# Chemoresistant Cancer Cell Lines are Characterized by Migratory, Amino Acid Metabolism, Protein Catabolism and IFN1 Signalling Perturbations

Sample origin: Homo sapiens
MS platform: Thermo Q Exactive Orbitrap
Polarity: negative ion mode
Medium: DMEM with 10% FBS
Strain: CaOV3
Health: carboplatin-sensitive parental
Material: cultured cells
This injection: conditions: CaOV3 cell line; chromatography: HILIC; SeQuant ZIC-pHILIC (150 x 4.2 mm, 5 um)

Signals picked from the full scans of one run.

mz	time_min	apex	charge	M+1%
145.083	11.75	1.9e6	-	-
511.744	11.75	1.4e6	-	-
180.034	11.77	1.0e6	-	-
101.024	11.77	9.9e5	-	-
332.885	11.80	1.2e6	-	-
232.064	11.80	1.1e6	-	-
145.111	11.81	4.8e6	-	-
291.108	11.81	3.2e6	-	-
92.067	11.81	7.8e5	-	-
230.028	11.83	2.0e6	-	-
356.138	11.84	1.3e6	-	-
206.972	11.84	1.1e6	-	-
243.062	11.86	4.3e6	-	-
420.813	11.86	3.9e6	-	-
424.810	11.86	3.4e6	-	-
159.886	11.86	1.8e6	-	-
401.663	11.86	1.5e6	-	-
426.808	11.86	1.4e6	-	-
353.029	11.86	1.2e6	-	-
274.801	11.86	1.2e6	-	-
145.116	11.87	4.5e6	-	-
144.990	11.87	3.8e6	-	-
207.051	11.89	2.3e6	-	-
89.027	11.89	1.3e6	-	-
335.072	11.89	9.8e5	-	-
244.946	11.90	3.6e6	-	-
233.983	11.90	1.9e6	-	-
301.767	11.90	1.3e6	-	-
146.965	11.92	2.8e6	-	-
107.934	11.92	1.6e6	-	-
276.108	11.92	1.2e6	-	-
313.090	11.93	4.8e6	-	-
148.058	11.93	2.7e6	-	-
145.941	11.93	1.9e6	-	-
513.742	11.93	9.8e5	-	-
322.915	11.95	1.1e6	-	-
386.836	11.95	1.0e6	-	-
295.905	11.96	2.2e6	-	-
145.098	11.98	4.0e6	-	-
102.064	11.98	3.3e6	-	-
283.078	11.98	2.3e6	-	-
297.903	11.98	1.9e6	-	-
145.076	11.99	4.5e6	-	-
740.492	11.99	3.1e6	-	-
229.033	11.99	2.6e6	-	-
145.014	11.99	1.5e6	-	-
232.064	11.99	1.3e6	-	-
256.236	11.99	1.0e6	-	-
161.884	12.01	1.2e6	-	-
326.091	12.01	8.3e5	-	-
96.970	12.02	9.6e5	-	-
248.924	12.04	2.5e6	-	-
293.175	12.04	7.5e5	-	-
179.056	12.05	1.4e6	-	-
173.056	12.05	8.1e5	-	-
116.079	12.07	2.2e6	-	-
116.934	12.07	5.8e5	-	-
250.922	12.08	1.8e6	-	-
91.028	12.08	7.3e5	-	-
210.991	12.10	3.0e6	-	-
116.063	12.10	2.4e6	-	-
149.045	12.10	2.4e6	-	-
144.170	12.10	1.8e6	-	-
212.989	12.10	1.4e6	-	-
285.799	12.10	1.1e6	-	-
226.164	12.10	8.8e5	-	-
189.076	12.10	7.0e5	-	-
293.937	12.10	6.4e5	-	-
91.040	12.10	6.1e5	-	-
128.071	12.10	5.5e5	-	-
350.156	12.11	9.3e5	-	-
145.076	12.11	8.7e5	-	-
255.132	12.11	7.7e5	-	-
197.992	12.11	7.4e5	-	-
287.797	12.11	6.5e5	-	-
199.991	12.11	6.4e5	-	-
96.935	12.11	5.9e5	-	-
143.046	12.13	3.5e6	-	-
213.970	12.13	2.4e6	-	-
156.064	12.13	1.4e6	-	-
117.069	12.13	1.3e6	-	-
195.995	12.13	1.2e6	-	-
677.496	12.13	9.5e5	-	-
393.833	12.13	8.9e5	-	-
200.054	12.13	6.5e5	-	-
215.967	12.14	1.9e6	-	-
94.980	12.14	1.5e6	-	-
306.898	12.14	9.6e5	-	-
262.028	12.14	7.6e5	-	-
269.054	12.14	7.3e5	-	-
205.004	12.14	7.0e5	-	-
227.793	12.16	4.8e6	-	-
371.218	12.16	2.4e6	-	-
739.497	12.16	1.6e6	-	-
116.059	12.16	1.4e6	-	-
116.707	12.16	6.4e5	-	-
115.441	12.16	6.4e5	-	-
278.797	12.16	5.8e5	-	-
148.043	12.16	5.5e5	-	-
451.328	12.17	3.9e6	1	44
304.900	12.17	2.0e6	-	-
302.902	12.17	1.8e6	-	-
138.860	12.17	1.7e6	-	-
122.085	12.17	1.3e6	-	-
199.134	12.17	7.9e5	-	-
217.965	12.17	5.5e5	-	-
513.328	12.19	3.6e6	-	-
116.063	12.19	2.1e6	-	-
154.087	12.19	7.6e5	-	-
274.801	12.20	1.1e6	-	-
391.835	12.20	5.7e5	-	-
116.086	12.22	1.7e6	-	-
180.033	12.25	4.7e6	1	6
152.995	12.27	8.2e5	-	-
105.019	12.28	2.6e6	-	-
168.077	12.31	5.4e5	-	-
164.071	12.33	9.6e5	-	-
589.199	12.33	6.6e5	-	-
170.996	12.33	6.0e5	-	-
225.160	12.34	3.8e6	-	-
585.203	12.34	1.5e6	1	30
343.122	12.34	1.0e6	1	20
290.088	12.36	1.0e6	-	-
487.305	12.37	1.3e6	-	-
118.897	12.39	1.2e6	-	-
300.887	12.39	6.3e5	-	-
211.954	12.40	7.4e5	-	-
260.012	12.40	5.6e5	-	-
342.087	12.42	2.1e6	1	15
120.070	12.42	7.1e5	-	-
145.055	12.42	6.1e5	-	-
325.984	12.43	8.3e5	-	-
488.308	12.43	6.0e5	-	-
154.048	12.48	1.0e6	-	-
302.885	12.48	8.0e5	-	-
400.129	12.51	8.7e5	1	25
305.763	12.52	8.7e5	-	-
234.761	12.54	4.6e6	-	-
216.830	12.54	3.3e6	-	-
381.699	12.54	2.8e6	-	-
387.693	12.54	2.1e6	-	-
401.663	12.54	2.0e6	-	-
403.661	12.54	1.9e6	-	-
236.759	12.54	1.8e6	-	-
472.629	12.54	1.1e6	-	-
301.767	12.54	8.6e5	-	-
295.768	12.54	6.1e5	-	-
316.097	12.54	5.8e5	-	-
230.766	12.55	3.8e6	-	-
303.765	12.55	1.4e6	-	-
474.628	12.55	1.1e6	-	-
399.665	12.55	8.0e5	-	-
476.625	12.55	7.1e5	-	-
96.969	12.55	5.9e5	-	-
405.659	12.57	1.0e6	-	-
116.899	12.58	4.3e6	-	-
334.896	12.61	8.8e5	-	-
400.867	12.61	8.0e5	-	-
272.921	12.61	6.7e5	-	-
165.019	12.63	7.1e5	-	-
101.024	12.66	9.3e5	-	-
222.098	12.67	3.9e6	-	-
179.056	12.67	1.6e6	-	-
245.043	12.69	1.3e6	-	-
183.139	12.70	1.3e6	-	-
453.969	12.70	5.8e5	-	-
280.103	12.72	2.4e6	-	-
180.093	12.72	8.1e5	-	-
532.106	12.72	7.7e5	-	-
367.104	12.72	7.0e5	-	-
206.836	12.72	5.7e5	-	-
250.093	12.73	6.8e5	-	-
363.153	12.73	6.3e5	-	-
145.075	12.75	2.4e6	-	-
285.536	12.75	1.6e6	-	-
180.083	12.76	1.5e6	-	-
180.088	12.76	8.1e5	-	-
145.007	12.78	1.0e6	-	-
145.114	12.78	7.8e5	-	-
341.171	12.79	1.7e6	-	-
298.129	12.79	1.1e6	-	-
427.085	12.81	4.2e6	-	-
361.140	12.81	2.5e6	-	-
545.174	12.81	1.9e6	-	-
173.093	12.81	1.1e6	-	-
222.076	12.81	1.1e6	-	-
422.053	12.81	7.3e5	-	-
163.039	12.82	1.8e6	-	-
586.177	12.82	1.7e6	-	-
467.077	12.82	1.7e6	-	-
608.159	12.82	1.4e6	-	-
292.080	12.82	1.1e6	-	-
573.143	12.82	1.1e6	-	-
148.058	12.84	2.0e6	-	-
551.161	12.84	1.6e6	-	-
297.903	12.84	1.5e6	-	-
594.061	12.84	1.4e6	-	-
489.086	12.84	8.6e5	-	-
151.060	12.85	4.8e6	-	-
510.158	12.85	1.3e6	-	-
567.156	12.85	1.0e6	-	-
181.062	12.85	9.4e5	-	-
364.101	12.87	3.4e6	-	-
220.059	12.87	1.3e6	-	-
422.811	12.89	4.4e6	-	-
145.005	12.89	4.3e6	-	-
488.177	12.89	2.3e6	-	-
164.038	12.89	1.5e6	-	-
391.994	12.89	1.5e6	-	-
516.146	12.89	1.4e6	-	-
230.036	12.89	1.3e6	-	-
432.061	12.90	1.3e6	-	-
511.068	12.90	1.3e6	-	-
392.070	12.92	2.8e6	-	-
235.981	12.92	1.4e6	-	-
533.050	12.92	1.4e6	-	-
92.067	12.92	9.9e5	-	-
357.054	12.93	1.8e6	-	-
371.090	12.93	1.4e6	-	-
348.004	12.95	4.4e6	-	-
244.946	12.95	4.1e6	-	-
335.072	12.95	3.4e6	-	-
424.810	12.95	2.4e6	-	-
420.814	12.95	2.3e6	-	-
233.983	12.95	2.0e6	-	-
207.050	12.95	2.0e6	-	-
291.108	12.96	4.4e6	-	-
322.915	12.96	1.5e6	-	-
418.953	12.96	7.9e5	-	-
413.976	12.98	3.5e6	-	-
251.014	12.98	2.9e6	-	-
453.969	12.99	1.8e6	-	-
145.079	13.01	2.9e6	-	-
378.960	13.01	1.2e6	-	-
208.028	13.01	1.1e6	-	-
312.989	13.02	2.7e6	-	-
290.088	13.04	2.0e6	-	-
348.073	13.04	1.9e6	-	-
276.799	13.04	9.2e5	-	-
105.019	13.05	4.2e6	-	-
519.940	13.05	1.7e6	-	-
145.029	13.07	3.9e6	-	-
164.071	13.07	7.6e5	-	-
232.763	13.08	1.4e6	-	-
354.440	13.10	1.3e6	-	-
374.436	13.10	8.9e5	-	-
387.693	13.13	1.8e6	-	-
305.763	13.13	1.0e6	-	-
405.659	13.13	7.7e5	-	-
199.134	13.13	7.3e5	-	-
383.697	13.14	4.4e6	-	-
173.093	13.14	1.1e6	-	-
230.766	13.14	7.5e5	-	-
427.418	13.14	6.9e5	-	-
460.404	13.14	6.4e5	-	-
234.761	13.16	9.2e5	-	-
318.062	13.16	8.0e5	-	-
296.080	13.17	1.8e6	-	-
297.767	13.19	9.4e5	-	-
381.699	13.20	2.4e6	-	-
403.661	13.20	1.4e6	-	-
474.627	13.20	1.1e6	-	-
136.863	13.22	4.9e6	-	-
114.901	13.22	4.7e6	-	-
116.899	13.22	3.4e6	-	-
401.663	13.22	1.4e6	-	-
472.629	13.22	9.6e5	-	-
385.695	13.23	3.7e6	1	13
267.025	13.23	1.8e6	-	-
118.897	13.23	9.0e5	-	-
138.860	13.23	7.7e5	-	-
303.765	13.25	1.7e6	-	-
320.091	13.25	1.4e6	-	-
224.803	13.26	9.3e5	-	-
289.007	13.26	8.3e5	-	-
226.801	13.26	7.6e5	-	-
328.999	13.26	6.6e5	-	-
313.735	13.26	6.2e5	-	-
301.767	13.28	1.2e6	-	-
295.769	13.28	1.1e6	-	-
206.836	13.28	8.5e5	-	-
256.236	13.29	8.9e5	-	-
183.139	13.29	8.5e5	-	-
315.733	13.29	6.5e5	-	-
307.114	13.32	1.4e6	-	-
664.116	13.34	2.5e6	1	33
686.098	13.34	1.2e6	1	29
399.665	13.34	7.6e5	-	-
331.554	13.40	1.0e6	-	-
87.008	13.43	8.0e5	-	-
481.931	13.44	8.5e5	-	-
353.985	13.44	6.3e5	-	-
248.021	13.46	1.5e6	-	-
204.031	13.46	9.3e5	-	-
102.056	13.46	6.6e5	-	-
226.013	13.46	6.0e5	-	-
114.936	13.47	1.4e6	-	-
270.003	13.47	1.3e6	-	-
309.995	13.47	1.1e6	-	-
283.801	13.49	6.7e5	-	-
203.868	13.49	5.9e5	-	-
323.078	13.50	1.4e6	-	-
96.988	13.50	9.3e5	-	-
325.113	13.50	7.3e5	-	-
470.909	13.50	6.8e5	-	-
459.948	13.50	6.6e5	-	-
306.076	13.50	6.4e5	-	-
205.866	13.50	5.5e5	-	-
342.963	13.52	1.2e6	-	-
312.952	13.52	1.1e6	-	-
186.020	13.52	1.0e6	-	-
262.975	13.52	5.9e5	-	-
143.035	13.53	2.8e6	1	11
263.038	13.53	1.4e6	-	-
375.966	13.53	1.3e6	-	-
320.955	13.53	1.1e6	-	-
280.963	13.53	1.0e6	-	-
298.973	13.53	7.7e5	-	-
415.959	13.53	7.1e5	-	-
201.038	13.55	3.2e6	-	-
364.944	13.55	1.9e6	-	-
216.970	13.55	1.7e6	-	-
307.002	13.55	9.4e5	-	-
171.027	13.55	8.7e5	-	-
495.051	13.55	8.4e5	-	-
236.999	13.55	8.2e5	-	-
245.027	13.56	3.6e6	1	10
366.108	13.56	2.5e6	-	-
474.966	13.56	2.2e6	-	-
101.024	13.56	2.1e6	-	-
285.020	13.56	1.9e6	-	-
389.087	13.56	1.9e6	-	-
119.035	13.56	1.6e6	-	-
352.945	13.56	1.5e6	-	-
344.101	13.56	1.2e6	-	-
139.001	13.58	2.7e6	-	-
412.966	13.58	1.6e6	-	-
215.032	13.58	1.4e6	-	-
214.991	13.58	1.2e6	-	-
111.006	13.58	1.1e6	-	-
411.069	13.58	1.0e6	-	-
205.009	13.58	8.0e5	-	-
602.912	13.58	7.5e5	-	-
157.011	13.58	7.4e5	-	-
494.870	13.58	7.2e5	-	-
388.090	13.58	5.7e5	-	-
426.922	13.58	5.5e5	-	-
149.045	13.60	1.3e6	-	-
244.965	13.60	8.6e5	-	-
310.973	13.60	6.5e5	-	-
288.991	13.60	6.3e5	-	-
150.999	13.60	5.7e5	-	-
135.044	13.60	5.5e5	-	-
219.048	13.60	5.5e5	-	-
161.045	13.61	4.9e6	1	10
496.948	13.61	2.4e6	-	-
258.981	13.61	1.7e6	-	-
482.148	13.61	1.3e6	-	-
558.948	13.61	1.2e6	-	-
269.087	13.61	1.2e6	-	-
484.002	13.61	1.1e6	-	-
322.934	13.61	8.4e5	-	-
154.020	13.61	7.4e5	-	-
135.040	13.61	7.2e5	-	-
324.067	13.63	3.6e6	1	15
408.049	13.63	3.2e6	-	-
282.108	13.63	2.0e6	-	-
390.984	13.63	1.5e6	-	-
130.051	13.63	1.3e6	-	-
234.035	13.63	9.3e5	-	-
430.156	13.63	8.8e5	-	-
193.009	13.63	8.7e5	-	-
362.467	13.63	5.8e5	-	-
430.031	13.64	4.3e6	1	13
113.024	13.64	4.1e6	1	8
160.061	13.64	3.4e6	-	-
112.985	13.64	2.3e6	-	-
129.017	13.64	2.1e6	-	-
166.054	13.64	1.7e6	-	-
452.012	13.64	1.2e6	-	-
294.057	13.64	1.0e6	-	-
386.926	13.64	1.0e6	-	-
504.130	13.64	7.9e5	-	-
518.930	13.64	6.8e5	-	-
282.942	13.64	6.3e5	-	-
206.103	13.64	6.2e5	-	-
485.957	13.64	5.7e5	-	-
364.060	13.66	4.6e6	1	14
272.075	13.66	3.8e6	1	12
386.067	13.66	2.8e6	1	16
460.166	13.66	1.6e6	-	-
597.997	13.66	1.4e6	-	-
87.008	13.66	1.3e6	-	-
290.088	13.66	1.3e6	-	-
359.119	13.66	1.0e6	-	-
236.077	13.66	9.8e5	-	-
346.075	13.66	9.6e5	-	-
342.078	13.66	8.2e5	-	-
437.917	13.66	7.8e5	-	-
567.985	13.66	7.1e5	-	-
